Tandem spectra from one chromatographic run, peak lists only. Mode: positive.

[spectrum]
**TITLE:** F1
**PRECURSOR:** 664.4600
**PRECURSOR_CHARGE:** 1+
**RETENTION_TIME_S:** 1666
# m/z, I
608.2563, 100
607.2532, 55
552.1988, 37
551.2639, 22
646.2226, 5
496.2054, 3
495.2517, 2

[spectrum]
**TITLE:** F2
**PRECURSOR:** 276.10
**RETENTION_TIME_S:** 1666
# m/z, I
258.0914, 100
215.9944, 23
259.0510, 21
230.0138, 21
248.1394, 21
234.1000, 19
232.2348, 18
231.1328, 14
261.1980, 12
257.0998, 12
233.0706, 10
203.0662, 10
201.9995, 10
190.0522, 10
217.1429, 10
246.2520, 9
203.9953, 8
218.1820, 8

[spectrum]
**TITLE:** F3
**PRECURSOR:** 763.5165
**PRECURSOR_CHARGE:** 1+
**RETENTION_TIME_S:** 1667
# m/z, I
745.3578, 100
727.3030, 71
728.3776, 48
719.1924, 47
530.2949, 42
717.0247, 40
552.7026, 38
733.6877, 35
505.2193, 33
663.2900, 31
332.9600, 31
667.6400, 31
692.0600, 29
368.2400, 29
457.2233, 29
508.1572, 29
439.3072, 28
443.2563, 28

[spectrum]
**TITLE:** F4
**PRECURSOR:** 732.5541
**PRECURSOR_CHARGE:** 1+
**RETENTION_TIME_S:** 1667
# m/z, I
714.1832, 100
688.3406, 58
715.3725, 38
671.2752, 36
664.3792, 35
478.7493, 35
714.7030, 29
485.4268, 27
689.8539, 26
332.7699, 26
605.4671, 24
543.7294, 23
480.4880, 23
686.6338, 21
700.5042, 21
673.8987, 21
289.0925, 20
701.9116, 19

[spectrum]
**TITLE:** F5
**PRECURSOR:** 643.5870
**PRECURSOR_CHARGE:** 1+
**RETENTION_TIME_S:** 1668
# m/z, I
625.2372, 100
515.2906, 31
599.1913, 30
600.2780, 30
384.1846, 28
607.4859, 27
563.2933, 23
247.1689, 22
453.2753, 20
583.3809, 19
347.2430, 18
297.2319, 17
626.1022, 16
628.9772, 15
585.2804, 15
581.2812, 14
425.1653, 14
313.1035, 13

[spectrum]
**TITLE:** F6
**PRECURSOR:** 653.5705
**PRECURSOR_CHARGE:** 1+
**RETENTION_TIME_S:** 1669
# m/z, I
635.2337, 100
617.2753, 39
383.2695, 35
636.1334, 34
609.5196, 33
565.4272, 19
610.5215, 19
582.5061, 18
606.3712, 17
389.0984, 16
608.3040, 15
591.0342, 15
364.2840, 14
541.0724, 14
551.5933, 14
597.5322, 13
457.4347, 12
401.4303, 12

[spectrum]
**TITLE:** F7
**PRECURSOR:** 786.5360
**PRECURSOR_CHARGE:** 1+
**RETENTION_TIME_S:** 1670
# m/z, I
663.2706, 100
768.3309, 19
607.1693, 8
742.3057, 5
640.3892, 4
502.5132, 4
410.2210, 4
641.5264, 3
444.3498, 3
598.7559, 3
684.2015, 3
438.4112, 3
705.0458, 3
743.4525, 3
406.4238, 3
398.2024, 3
252.2988, 3
610.3673, 3

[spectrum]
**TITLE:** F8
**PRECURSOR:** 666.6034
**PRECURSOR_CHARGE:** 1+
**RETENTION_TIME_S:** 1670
# m/z, I
649.2430, 100
650.2760, 97
623.3105, 62
539.2327, 57
555.1761, 53
622.3381, 42
631.5587, 40
365.2115, 32
481.4676, 31
635.3319, 28
554.3364, 27
587.2529, 27
639.4879, 27
624.2657, 26
404.1544, 23
491.2105, 23
609.2258, 22
315.2494, 22

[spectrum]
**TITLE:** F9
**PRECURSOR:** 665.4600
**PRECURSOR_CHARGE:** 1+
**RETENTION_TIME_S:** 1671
# m/z, I
609.2249, 100
608.2075, 52
553.1845, 20
647.3976, 16
552.3033, 15
648.3622, 10
553.7515, 6
607.1505, 5
630.1935, 5
496.2341, 4
621.3769, 4
537.3474, 4
545.1846, 3
629.0753, 3
409.0892, 3
638.3148, 2
551.5283, 2
491.3642, 2

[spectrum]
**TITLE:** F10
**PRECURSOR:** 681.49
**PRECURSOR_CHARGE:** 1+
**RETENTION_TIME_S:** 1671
# m/z, I
663.1019, 100
637.5599, 65
612.9990, 39
637.0289, 38
664.0927, 36
635.2006, 32
535.0402, 31
639.2936, 31
645.2300, 28
597.4216, 23
357.1415, 23
653.4588, 22
554.3110, 20
477.2539, 20
534.3433, 20
646.2264, 19
561.4233, 19
447.4028, 19

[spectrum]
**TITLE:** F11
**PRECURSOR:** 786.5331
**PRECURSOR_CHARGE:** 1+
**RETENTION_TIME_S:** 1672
# m/z, I
664.2439, 100
743.4221, 22
769.3265, 21
725.1326, 11
663.3276, 10
700.2989, 9
662.6071, 9
682.2125, 8
718.9692, 8
551.2654, 8
759.9851, 8
749.4645, 7
613.3062, 7
355.2700, 7
667.5442, 7
405.0421, 7
728.3256, 7
677.2189, 6

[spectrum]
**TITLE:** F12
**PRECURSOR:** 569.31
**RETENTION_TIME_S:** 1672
# m/z, I
551.2532, 100
525.2526, 50
552.1899, 42
550.3350, 36
367.2271, 19
438.1970, 18
507.3320, 18
526.3203, 18
443.2050, 16
500.9360, 13
429.1511, 13
423.4018, 12
533.0385, 12
353.3128, 11
524.4045, 11
417.1774, 10
509.4492, 10
541.2781, 10

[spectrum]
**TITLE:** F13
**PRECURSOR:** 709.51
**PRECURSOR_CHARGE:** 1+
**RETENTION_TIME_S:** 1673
# m/z, I
664.2598, 100
709.5050, 40
691.1727, 19
665.1226, 16
608.4326, 12
637.2524, 12
663.2665, 9
575.2441, 5
673.2034, 5
667.4601, 5
680.5286, 4
679.3218, 4
641.2547, 4
428.2646, 4
329.0689, 4
681.2603, 4
453.3089, 4
651.2271, 4

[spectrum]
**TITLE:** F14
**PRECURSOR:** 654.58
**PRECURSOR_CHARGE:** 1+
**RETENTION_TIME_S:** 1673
# m/z, I
636.3863, 100
637.3127, 77
527.3163, 48
611.3267, 43
389.3735, 43
384.0979, 37
383.4278, 37
443.2033, 33
574.1550, 31
363.1143, 31
607.7979, 30
505.0870, 26
390.1008, 25
597.3528, 25
396.9734, 23
595.2891, 23
341.1943, 23
612.4216, 22

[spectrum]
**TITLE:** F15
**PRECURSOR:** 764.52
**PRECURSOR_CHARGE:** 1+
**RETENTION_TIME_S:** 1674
# m/z, I
746.3107, 100
636.2787, 43
705.3467, 42
720.2025, 39
637.0770, 36
728.4643, 33
464.2680, 29
410.1133, 21
632.1512, 20
512.1454, 20
663.3181, 18
633.5416, 18
442.3907, 16
611.6744, 15
621.4165, 14
729.2538, 14
496.2707, 13
717.7257, 13

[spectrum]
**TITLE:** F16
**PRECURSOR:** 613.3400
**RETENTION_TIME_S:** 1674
# m/z, I
595.2236, 100
569.2628, 41
596.0803, 26
570.2322, 18
485.2393, 17
594.5858, 14
470.4174, 11
555.3100, 11
581.6125, 11
566.7305, 11
331.1755, 10
541.4498, 10
568.1381, 10
597.2902, 9
540.6688, 8
467.4682, 8
287.1573, 8
360.1060, 8

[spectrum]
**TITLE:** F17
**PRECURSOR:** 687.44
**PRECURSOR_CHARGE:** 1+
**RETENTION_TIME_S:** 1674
# m/z, I
669.4202, 100
668.6078, 30
659.2463, 28
643.0993, 27
627.4084, 25
559.5254, 25
641.0706, 25
630.2927, 21
607.5649, 21
615.4993, 20
628.8328, 16
670.6551, 15
555.1128, 15
458.9388, 14
642.3389, 14
369.2053, 11
625.9112, 11
519.3182, 11

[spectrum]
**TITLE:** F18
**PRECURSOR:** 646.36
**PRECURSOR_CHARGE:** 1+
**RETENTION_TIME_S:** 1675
# m/z, I
628.2409, 100
629.1816, 53
610.5258, 53
603.3271, 30
602.3933, 27
281.9796, 22
585.9675, 19
588.4638, 18
333.3121, 18
598.9647, 18
518.4470, 18
283.9790, 15
617.4772, 15
449.2122, 14
590.3264, 14
338.2276, 14
560.3508, 14
445.4264, 13

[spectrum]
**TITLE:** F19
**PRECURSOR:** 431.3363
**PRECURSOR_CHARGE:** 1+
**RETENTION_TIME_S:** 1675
# m/z, I
413.1782, 100
414.1855, 22
387.0630, 11
403.1310, 8
389.0593, 8
388.3750, 8
363.0499, 6
396.2115, 6
395.0146, 5
385.1265, 5
343.2851, 4
372.2516, 3
383.2822, 3
404.1339, 3
371.2969, 3
359.1821, 3
303.2207, 3
373.0911, 3

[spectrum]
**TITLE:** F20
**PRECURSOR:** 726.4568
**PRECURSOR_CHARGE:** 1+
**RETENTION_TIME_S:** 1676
# m/z, I
431.0548, 100
708.3387, 84
646.7673, 35
445.2814, 28
598.2449, 26
432.2272, 24
388.1421, 21
682.2498, 20
636.8674, 19
668.1189, 17
448.4100, 16
709.2493, 16
707.4461, 15
638.2894, 14
683.6214, 14
644.4204, 13
402.1396, 12
599.5883, 12

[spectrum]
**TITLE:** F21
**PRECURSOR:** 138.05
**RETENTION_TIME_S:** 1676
# m/z, I
96.8969, 100
109.9828, 80
120.0123, 50
120.9250, 43
110.9485, 26
94.8869, 22
123.0295, 20
69.0196, 18
116.9609, 13
83.9625, 13
108.9257, 12
70.0925, 7
55.9525, 7
135.8602, 5
106.9759, 3
124.0448, 3

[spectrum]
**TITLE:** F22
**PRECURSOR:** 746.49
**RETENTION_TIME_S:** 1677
# m/z, I
663.2663, 100
728.3845, 43
703.2543, 12
702.5593, 10
710.1918, 9
718.4234, 9
328.2575, 8
709.1393, 8
313.0970, 8
518.3126, 8
729.2628, 7
711.1947, 7
700.3237, 7
413.2147, 6
491.4094, 6
459.2045, 6
584.2856, 6
429.6748, 6

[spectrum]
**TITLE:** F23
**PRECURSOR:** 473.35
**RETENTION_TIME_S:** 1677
# m/z, I
413.2478, 100
431.2705, 91
455.1798, 56
456.1315, 27
429.1764, 20
430.2099, 13
445.1603, 9
428.1153, 9
388.1604, 6
414.3018, 5
359.4165, 5
427.1721, 5
454.0012, 5
457.1628, 4
278.3412, 4
446.2903, 4
411.4904, 4
327.1688, 4

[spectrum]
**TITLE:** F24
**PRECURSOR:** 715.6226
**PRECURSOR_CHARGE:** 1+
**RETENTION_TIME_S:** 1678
# m/z, I
697.2538, 100
671.4405, 40
587.3307, 32
669.3630, 30
657.2175, 30
369.0883, 24
595.3443, 21
698.5732, 21
656.4769, 20
569.3922, 17
698.0283, 16
553.0676, 15
648.9885, 15
633.4725, 15
613.2504, 14
476.2658, 13
372.1695, 13
404.2908, 12

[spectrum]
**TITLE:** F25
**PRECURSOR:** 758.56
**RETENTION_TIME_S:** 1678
# m/z, I
740.2498, 100
720.3737, 37
730.4319, 32
741.5553, 29
655.2220, 28
711.7118, 26
492.1713, 24
415.3636, 24
741.0125, 22
731.5432, 22
722.4038, 22
726.1251, 21
338.1339, 20
506.4330, 19
677.2684, 19
523.0266, 19
489.3414, 19
352.9960, 18

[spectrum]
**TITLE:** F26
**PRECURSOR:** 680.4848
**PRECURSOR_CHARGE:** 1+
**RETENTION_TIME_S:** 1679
# m/z, I
680.4811, 100
663.3378, 61
617.3494, 22
635.2617, 21
652.8601, 21
565.2507, 21
619.9849, 16
662.6310, 16
661.3128, 14
662.0992, 14
504.2876, 14
548.2073, 11
549.2844, 11
644.3892, 10
648.6612, 10
636.2999, 9
652.3031, 9
350.3425, 9

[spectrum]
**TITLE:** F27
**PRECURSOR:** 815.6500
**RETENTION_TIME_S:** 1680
# m/z, I
797.2560, 100
757.3589, 79
773.5437, 55
778.8782, 29
464.0854, 25
609.3027, 23
523.2615, 22
744.5588, 22
625.5289, 21
755.4506, 20
725.4125, 20
775.1923, 20
566.3925, 19
483.2583, 19
729.5731, 19
442.3315, 19
484.7202, 19
379.3118, 18

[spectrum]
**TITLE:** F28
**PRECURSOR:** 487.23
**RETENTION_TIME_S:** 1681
# m/z, I
487.2367, 100
367.3282, 45
469.2068, 28
407.3581, 16
468.2757, 10
470.2213, 9
368.3123, 7
443.2957, 7
427.2415, 7
459.1333, 5
450.9041, 5
442.2865, 4
451.4476, 4
428.2375, 4
425.2605, 4
441.2662, 4
445.3114, 4
458.3060, 3

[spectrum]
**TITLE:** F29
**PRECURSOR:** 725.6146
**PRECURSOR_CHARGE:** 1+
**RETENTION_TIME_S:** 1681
# m/z, I
431.0865, 100
707.3055, 75
681.4894, 26
447.0801, 21
679.3521, 20
689.2406, 18
445.4080, 13
687.0184, 12
565.8716, 12
311.2349, 11
645.3270, 11
708.4266, 10
645.8779, 10
605.5481, 10
687.5479, 9
663.3682, 9
637.7039, 9
461.4345, 9

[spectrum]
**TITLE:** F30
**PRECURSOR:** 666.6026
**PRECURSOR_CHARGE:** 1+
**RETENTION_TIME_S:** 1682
# m/z, I
610.0807, 100
648.2570, 65
622.2668, 40
649.3735, 33
609.1974, 32
554.2773, 31
606.3299, 31
604.4914, 26
553.4063, 25
602.3243, 23
539.1904, 19
621.2507, 18
607.5743, 16
356.3076, 16
538.3011, 15
638.4633, 15
625.3571, 14
577.6602, 14

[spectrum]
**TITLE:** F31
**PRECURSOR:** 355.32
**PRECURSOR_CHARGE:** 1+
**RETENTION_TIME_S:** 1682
# m/z, I
313.1958, 100
314.2335, 86
331.0974, 25
332.0656, 20
337.1687, 10
295.2063, 8
338.1615, 8
296.1954, 7
310.1713, 3
129.0004, 3
327.0500, 3
311.2381, 2
312.1861, 2

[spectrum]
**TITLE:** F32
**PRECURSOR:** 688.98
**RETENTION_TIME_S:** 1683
# m/z, I
670.2146, 100
671.0992, 66
644.1782, 38
560.4138, 32
645.3549, 28
660.1688, 28
393.2753, 26
561.1340, 25
643.2157, 21
385.3579, 20
523.2222, 20
628.9772, 19
473.3483, 19
514.0463, 18
483.3046, 17
631.3378, 17
653.4722, 17
543.5661, 15

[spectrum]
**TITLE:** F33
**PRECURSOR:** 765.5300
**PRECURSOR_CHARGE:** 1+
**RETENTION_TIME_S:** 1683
# m/z, I
747.3303, 100
477.2713, 64
747.9303, 64
729.2272, 59
561.8665, 55
371.1469, 50
705.4382, 49
503.0150, 47
385.0077, 45
425.3564, 41
677.4412, 39
443.3558, 39
721.6017, 37
637.1920, 37
333.1616, 37
484.0914, 35
653.4426, 34
573.0398, 34

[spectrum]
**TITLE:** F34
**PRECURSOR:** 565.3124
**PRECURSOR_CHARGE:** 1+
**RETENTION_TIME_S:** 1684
# m/z, I
385.3303, 100
465.0370, 94
547.1959, 17
548.3636, 7
546.2741, 7
521.2218, 6
522.4374, 6
477.1857, 5
520.3248, 4
529.0823, 4
505.1922, 4
506.2001, 3
519.2621, 3
448.2558, 3
533.2307, 3
530.1237, 3
345.0989, 2
508.2353, 2

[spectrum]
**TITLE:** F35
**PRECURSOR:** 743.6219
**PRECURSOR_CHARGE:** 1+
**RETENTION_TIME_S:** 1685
# m/z, I
725.3827, 100
683.3583, 28
726.4844, 24
715.3001, 24
599.6591, 24
685.4667, 21
699.6241, 21
671.0069, 18
530.1850, 17
615.3846, 16
700.3571, 15
662.4988, 15
727.5065, 15
664.4733, 14
487.3287, 13
484.4106, 12
489.4875, 12
689.2518, 11

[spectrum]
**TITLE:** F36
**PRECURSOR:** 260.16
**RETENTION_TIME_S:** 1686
# m/z, I
242.0587, 100
243.0962, 33
217.8920, 22
201.0488, 21
217.0969, 19
231.1084, 18
214.0736, 18
231.9853, 18
200.0669, 16
215.0941, 14
241.0819, 13
218.9034, 13
216.1266, 12
186.9269, 11
229.1416, 11
202.1047, 11
176.1687, 10
203.1461, 10

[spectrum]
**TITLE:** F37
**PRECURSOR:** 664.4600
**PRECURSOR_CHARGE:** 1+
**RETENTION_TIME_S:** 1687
# m/z, I
608.1942, 100
552.1892, 43
607.2815, 39
551.1578, 17
496.3665, 3
495.2954, 2

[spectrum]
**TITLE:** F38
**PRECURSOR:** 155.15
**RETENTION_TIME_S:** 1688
# m/z, I
72.9037, 100
113.0482, 7
136.8888, 6
127.1240, 4
112.0028, 4
133.9685, 4
108.9905, 4
138.1313, 3
141.1163, 3
140.1723, 3

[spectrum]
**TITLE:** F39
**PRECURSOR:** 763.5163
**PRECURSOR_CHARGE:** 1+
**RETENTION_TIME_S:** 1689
# m/z, I
635.3244, 100
703.5894, 78
473.3196, 77
745.0153, 71
719.6918, 65
746.2925, 59
430.2017, 57
427.2053, 54
447.8355, 49
705.7874, 49
599.2420, 49
583.2269, 38
726.9182, 37
357.0255, 32
552.2490, 32
562.3179, 31
663.9084, 30
456.4049, 30

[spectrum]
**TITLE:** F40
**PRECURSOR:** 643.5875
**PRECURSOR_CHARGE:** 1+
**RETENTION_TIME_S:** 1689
# m/z, I
625.2833, 100
626.6376, 39
515.3865, 38
607.1613, 36
626.0477, 33
584.5289, 24
599.0086, 21
615.5710, 21
327.1457, 17
484.2119, 16
393.4045, 16
342.2423, 16
309.1192, 15
580.1553, 14
367.0204, 14
581.5677, 14
531.3488, 13
597.9039, 13

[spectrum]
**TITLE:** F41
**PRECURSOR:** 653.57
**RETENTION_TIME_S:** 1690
# m/z, I
635.3368, 100
636.3229, 57
383.3460, 46
609.5210, 37
617.4149, 35
591.2772, 29
625.2430, 22
573.3658, 21
483.2539, 17
608.9753, 17
579.2943, 17
292.7898, 16
487.1345, 16
358.0071, 15
400.4121, 14
593.5378, 14
401.1592, 12
492.9765, 12

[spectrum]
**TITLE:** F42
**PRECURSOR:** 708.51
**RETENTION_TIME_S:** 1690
# m/z, I
663.2538, 100
607.3358, 10
691.3842, 5
690.2067, 5
680.2999, 3
690.7396, 3
505.2449, 2
664.5358, 2

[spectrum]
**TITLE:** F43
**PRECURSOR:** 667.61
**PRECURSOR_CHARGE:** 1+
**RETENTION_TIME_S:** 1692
# m/z, I
649.2310, 100
667.6147, 54
650.1333, 43
623.2362, 43
608.2166, 42
587.3403, 38
631.2445, 29
590.2563, 29
632.4406, 25
344.9311, 23
363.2600, 22
621.3441, 21
635.2179, 19
423.4165, 19
508.2876, 19
388.0574, 18
554.4040, 17
392.8589, 17

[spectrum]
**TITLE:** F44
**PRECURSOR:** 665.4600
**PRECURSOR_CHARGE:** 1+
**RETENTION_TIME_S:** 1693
# m/z, I
609.2398, 100
608.2747, 80
552.1239, 34
553.2602, 22
607.2781, 13
647.2825, 9
629.4678, 6
537.1849, 5
375.2963, 4
603.7706, 4
648.4716, 3
496.2852, 3
343.3373, 3
605.6867, 3
583.3636, 3
589.4422, 2
544.3111, 2
621.4592, 2

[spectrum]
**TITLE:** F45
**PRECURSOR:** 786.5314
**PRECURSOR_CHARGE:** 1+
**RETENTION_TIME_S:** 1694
# m/z, I
664.2159, 100
769.1077, 31
659.5861, 24
663.4907, 21
743.1203, 18
608.0541, 16
429.3650, 14
398.3662, 9
552.4600, 9
664.8094, 8
625.1552, 8
770.4666, 8
725.6902, 7
741.0707, 7
740.5246, 7
769.7066, 7
651.5005, 6
627.5493, 6

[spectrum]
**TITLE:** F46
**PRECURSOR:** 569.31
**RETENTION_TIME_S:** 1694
# m/z, I
551.3111, 100
525.1996, 64
550.4014, 54
526.2250, 39
552.4106, 33
510.1895, 22
507.3736, 21
533.5089, 20
508.2312, 18
524.3677, 17
440.9891, 15
540.6146, 14
487.1005, 14
333.7935, 14
410.2983, 14
500.2794, 13
424.1544, 13
311.1581, 13

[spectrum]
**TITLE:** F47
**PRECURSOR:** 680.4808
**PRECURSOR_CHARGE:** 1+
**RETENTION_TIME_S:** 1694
# m/z, I
680.4898, 100
663.2162, 73
664.0481, 44
622.3846, 37
638.3632, 27
637.3101, 26
621.1418, 25
635.2773, 23
645.3059, 20
636.3254, 16
556.6826, 15
567.1174, 15
617.0244, 14
348.7727, 14
569.3950, 14
619.1797, 14
370.2707, 13
648.9896, 12

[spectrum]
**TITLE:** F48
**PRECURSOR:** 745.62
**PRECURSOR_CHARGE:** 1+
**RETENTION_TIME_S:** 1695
# m/z, I
727.2913, 100
709.2833, 64
701.4346, 39
339.1264, 34
564.5955, 33
703.2544, 32
526.2626, 32
702.4234, 29
571.2448, 28
272.1844, 25
663.2004, 25
355.1540, 24
686.2111, 24
728.7195, 24
525.4423, 22
709.8036, 21
405.1096, 20
412.8616, 20

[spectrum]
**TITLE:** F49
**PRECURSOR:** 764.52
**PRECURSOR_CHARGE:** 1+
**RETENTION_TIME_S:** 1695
# m/z, I
746.1766, 100
746.6818, 81
728.2847, 73
371.2572, 42
722.4757, 27
471.2274, 26
493.0344, 25
535.1030, 25
391.3127, 23
734.1514, 21
678.5663, 21
720.4080, 21
747.4164, 19
475.1547, 17
569.3068, 17
579.8399, 16
440.3143, 16
532.3358, 16

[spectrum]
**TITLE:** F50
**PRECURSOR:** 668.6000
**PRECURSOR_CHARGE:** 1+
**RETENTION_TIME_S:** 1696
# m/z, I
650.5862, 100
668.5946, 82
651.3619, 64
611.4279, 56
608.3092, 46
633.1240, 42
586.9727, 32
541.3381, 29
640.7344, 27
540.2166, 27
361.1650, 25
609.3452, 23
527.2628, 22
400.3111, 22
463.3143, 21
623.4105, 21
624.3096, 20
652.0555, 19

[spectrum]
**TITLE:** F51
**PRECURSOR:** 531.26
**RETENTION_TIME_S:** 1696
# m/z, I
411.2710, 100
451.2414, 24
513.1806, 19
412.2505, 17
487.3676, 10
452.3575, 9
514.3301, 8
503.2660, 7
473.1615, 7
485.2122, 6
488.4501, 5
495.2635, 5
443.2595, 5
512.3107, 5
420.4301, 4
403.2238, 4
489.4514, 4
427.4945, 4

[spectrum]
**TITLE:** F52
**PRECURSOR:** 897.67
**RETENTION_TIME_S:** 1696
# m/z, I
760.8101, 100
869.5162, 69
878.3906, 68
450.9658, 55
879.6360, 44
768.8094, 34
507.3186, 31
465.0779, 31
455.4279, 29
495.1509, 27
794.1459, 27
781.9727, 26
673.1819, 25
816.9799, 25
480.8272, 25
693.3065, 24
694.3685, 23
795.2892, 22

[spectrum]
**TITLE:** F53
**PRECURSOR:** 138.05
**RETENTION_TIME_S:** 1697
# m/z, I
110.0236, 100
96.8822, 92
95.9879, 81
119.9210, 73
120.9159, 57
111.0501, 28
95.0214, 23
129.9966, 20
108.9331, 16
92.9498, 16
94.0109, 14
68.9492, 12
55.9021, 10
97.9840, 10
70.9684, 6

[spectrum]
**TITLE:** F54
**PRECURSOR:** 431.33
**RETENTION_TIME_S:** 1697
# m/z, I
413.2357, 100
414.1641, 17
387.1256, 10
395.4211, 7
371.3846, 7
388.1657, 7
390.1890, 6
384.9894, 6
372.2196, 6
403.2586, 5
386.2620, 5
359.1879, 5
415.1169, 4
362.8241, 4
370.2711, 4
364.2233, 4
369.2489, 4
367.1423, 3

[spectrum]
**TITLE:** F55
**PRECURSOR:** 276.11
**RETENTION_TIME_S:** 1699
# m/z, I
258.1664, 100
230.0557, 28
232.1333, 25
248.1456, 25
257.2360, 19
259.0795, 19
216.0479, 17
231.1492, 16
234.1483, 12
218.1556, 12
220.1241, 12
203.9625, 11
177.0581, 11
202.0936, 11
244.3095, 11
185.9482, 10
240.0724, 10
261.1548, 9

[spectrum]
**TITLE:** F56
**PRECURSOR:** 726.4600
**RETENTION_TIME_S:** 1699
# m/z, I
431.0851, 100
708.6052, 37
698.3312, 16
445.4760, 16
575.1714, 15
449.0867, 15
682.0840, 14
471.2266, 12
403.2739, 12
709.2558, 12
410.3321, 12
683.1429, 12
597.4636, 11
636.0764, 11
627.3224, 10
680.2405, 10
682.6271, 10
407.0733, 10

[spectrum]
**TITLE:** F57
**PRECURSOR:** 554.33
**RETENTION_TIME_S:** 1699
# m/z, I
429.2589, 100
536.2328, 93
511.3107, 43
537.1212, 37
509.3030, 25
510.2680, 23
535.2060, 19
507.4196, 14
512.1828, 12
280.9481, 11
427.0985, 10
508.3354, 10
494.3011, 9
385.0001, 8
526.3076, 8
522.2965, 8
467.2658, 7
513.0533, 7

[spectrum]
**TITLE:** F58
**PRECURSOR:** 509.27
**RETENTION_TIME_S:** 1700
# m/z, I
491.1933, 100
465.1681, 43
490.2994, 31
463.2271, 29
492.3263, 28
466.3189, 27
473.3095, 24
421.2056, 16
491.8194, 15
424.3045, 14
479.1076, 13
449.3102, 12
451.0941, 11
441.0555, 11
349.1997, 10
282.1820, 10
467.3554, 10
454.1327, 9

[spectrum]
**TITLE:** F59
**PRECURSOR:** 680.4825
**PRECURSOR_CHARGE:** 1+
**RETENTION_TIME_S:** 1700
# m/z, I
663.2441, 100
662.3113, 75
636.4374, 57
637.4548, 40
653.2493, 39
553.1666, 37
621.2991, 36
651.4557, 29
443.1811, 27
645.0437, 25
535.3862, 24
661.4142, 23
429.2961, 20
332.1948, 20
620.4688, 18
574.8446, 18
479.5266, 17
635.3894, 17

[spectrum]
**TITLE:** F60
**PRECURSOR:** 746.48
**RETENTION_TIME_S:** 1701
# m/z, I
663.3973, 100
729.2764, 19
728.4867, 19
713.6630, 12
393.3423, 11
453.4951, 11
607.3947, 11
618.3010, 10
700.5402, 9
307.0222, 8
701.8160, 8
662.8857, 7
340.1166, 6
665.3656, 6
718.9250, 6
702.4014, 6
597.3977, 6
657.0327, 5

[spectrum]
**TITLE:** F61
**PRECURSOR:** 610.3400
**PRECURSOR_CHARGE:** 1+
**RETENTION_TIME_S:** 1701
# m/z, I
430.2607, 100
592.2045, 25
429.2215, 23
567.0915, 6
593.2731, 6
566.3276, 4
551.5844, 4
564.0052, 4
567.5984, 4
601.5804, 4
265.1038, 3
473.3322, 3
552.4222, 3
289.0997, 3
443.2094, 3
547.2021, 3
594.3016, 3
523.4128, 3

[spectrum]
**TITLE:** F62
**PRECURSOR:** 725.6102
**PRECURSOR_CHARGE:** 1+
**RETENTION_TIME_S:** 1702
# m/z, I
707.3398, 100
431.0516, 97
472.1937, 31
681.2351, 24
689.0901, 18
637.5338, 16
657.3279, 16
708.2538, 16
683.2583, 15
573.5702, 15
449.2922, 14
695.6234, 14
430.3609, 13
370.3021, 13
473.4244, 12
427.2556, 12
667.1924, 12
598.3958, 11

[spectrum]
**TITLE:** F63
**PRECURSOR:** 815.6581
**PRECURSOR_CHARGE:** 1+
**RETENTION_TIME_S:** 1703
# m/z, I
773.4993, 100
757.4317, 88
797.1288, 32
775.0727, 21
787.4224, 20
799.5635, 20
607.5421, 18
719.8010, 17
729.4730, 17
687.2610, 16
805.7214, 15
613.0369, 15
556.5646, 14
559.6451, 14
449.2909, 14
653.3793, 13
657.4945, 10
771.1541, 10

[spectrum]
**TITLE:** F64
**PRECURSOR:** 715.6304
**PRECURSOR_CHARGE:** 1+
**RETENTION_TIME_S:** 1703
# m/z, I
697.2975, 100
587.6406, 39
698.7629, 28
497.2491, 26
587.0994, 25
643.3149, 23
679.1295, 22
671.4263, 22
653.3911, 21
687.2543, 20
669.9869, 18
647.1103, 18
357.8436, 18
656.1599, 17
652.0947, 16
613.2228, 16
644.5165, 16
638.3759, 16

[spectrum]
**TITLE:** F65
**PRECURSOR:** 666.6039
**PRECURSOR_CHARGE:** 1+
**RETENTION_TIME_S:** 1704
# m/z, I
648.4559, 100
649.4259, 80
610.2993, 42
607.3789, 35
622.9179, 30
625.5684, 27
621.0862, 27
554.2194, 25
603.3924, 22
530.3199, 22
429.1654, 21
639.6195, 21
620.2348, 21
638.2230, 19
539.1998, 18
583.6196, 16
612.4104, 16
466.1517, 16

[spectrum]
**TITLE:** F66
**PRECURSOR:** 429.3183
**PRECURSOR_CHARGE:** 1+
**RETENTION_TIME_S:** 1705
# m/z, I
411.1580, 100
412.1270, 82
385.2449, 40
386.1598, 28
383.1075, 28
384.2622, 27
402.2829, 16
387.1714, 14
369.1381, 13
342.3043, 13
393.2401, 13
410.3332, 13
407.9726, 12
325.3339, 11
285.2555, 11
308.2388, 10
357.3581, 10
317.2078, 10

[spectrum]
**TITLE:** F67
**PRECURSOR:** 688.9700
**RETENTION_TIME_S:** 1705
# m/z, I
671.4811, 100
645.4299, 99
670.5593, 92
656.2429, 42
644.7346, 36
619.6092, 35
644.2343, 34
653.5510, 33
652.4810, 33
505.2635, 32
443.3607, 32
312.1234, 31
569.0559, 29
399.1531, 29
485.1297, 29
661.2549, 27
517.4724, 26
560.6759, 26

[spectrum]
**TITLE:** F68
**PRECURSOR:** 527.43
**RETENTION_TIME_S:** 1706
# m/z, I
299.0827, 100
509.1960, 89
281.0883, 63
510.1520, 36
483.2462, 31
500.1707, 20
491.3451, 18
484.0791, 17
263.2519, 15
245.1950, 11
499.3674, 10
425.2461, 10
467.2922, 10
401.2642, 9
371.2487, 8
331.2812, 8
262.0598, 7
485.2822, 7

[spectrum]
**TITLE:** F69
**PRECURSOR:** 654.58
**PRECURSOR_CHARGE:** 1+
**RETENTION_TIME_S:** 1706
# m/z, I
654.5855, 100
636.3102, 15
383.2744, 12
637.2981, 9
619.4413, 7
402.3693, 6
384.2609, 6
527.3318, 6
618.1953, 5
371.2557, 5
515.2228, 5
333.2880, 5
200.9644, 4
271.1934, 4
373.4124, 4
621.9221, 3
610.1717, 3
641.1572, 3

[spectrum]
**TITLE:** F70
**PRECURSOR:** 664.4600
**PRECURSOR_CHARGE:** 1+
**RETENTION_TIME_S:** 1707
# m/z, I
608.2836, 100
607.2422, 48
552.1227, 38
551.2490, 16
646.3548, 5
496.3696, 3

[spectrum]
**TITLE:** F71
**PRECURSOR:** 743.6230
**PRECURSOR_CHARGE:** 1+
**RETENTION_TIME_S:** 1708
# m/z, I
725.3328, 100
675.2642, 27
345.1677, 26
616.2607, 20
664.1974, 19
443.1275, 18
707.3422, 17
383.2772, 17
728.6642, 16
726.2012, 14
347.2811, 14
699.1688, 13
615.5975, 13
266.9273, 12
463.3595, 12
613.4785, 11
699.7270, 11
429.3255, 10

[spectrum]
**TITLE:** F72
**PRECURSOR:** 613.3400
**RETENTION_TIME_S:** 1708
# m/z, I
613.3322, 100
595.4765, 10
569.4473, 7
594.8958, 7
577.4175, 6
566.8395, 5
469.5023, 3
585.1559, 3
447.3073, 3
520.1685, 2
426.2271, 2
596.2419, 2
486.3314, 2
515.4150, 2
568.8013, 2
452.7539, 2
545.3911, 2
325.1492, 2

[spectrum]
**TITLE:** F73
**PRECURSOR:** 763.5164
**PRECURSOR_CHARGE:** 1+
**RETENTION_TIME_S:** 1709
# m/z, I
745.2242, 100
635.1940, 51
694.9918, 45
665.4646, 39
744.5641, 34
635.8741, 33
447.1164, 31
727.3989, 30
617.3215, 30
613.2857, 28
456.1297, 27
409.1033, 25
375.0831, 22
717.0195, 22
465.1430, 20
405.0292, 20
451.4319, 19
345.3882, 19

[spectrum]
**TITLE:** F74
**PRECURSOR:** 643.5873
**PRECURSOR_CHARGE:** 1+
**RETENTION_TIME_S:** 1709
# m/z, I
625.2372, 100
515.3519, 50
599.2494, 50
626.2017, 36
615.3957, 30
581.1234, 27
544.3902, 26
349.1409, 26
600.1976, 26
608.1999, 20
598.2952, 18
584.3054, 18
597.2253, 16
575.1741, 15
583.3168, 15
501.1251, 12
507.7765, 11
497.0159, 11

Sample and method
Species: Spheciospongia vesparium
Acquired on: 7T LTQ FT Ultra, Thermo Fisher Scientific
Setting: near-shore hard bottom reef
Material: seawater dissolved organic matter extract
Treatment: exhalent seawater
Method: reverse phase LC, positive ESI, FT-ICR
Project: MetaboLights MTBLS281 - GNPS Sponge exhalent seawater contains a unique chemical profile of dissolved organic matter
Accession: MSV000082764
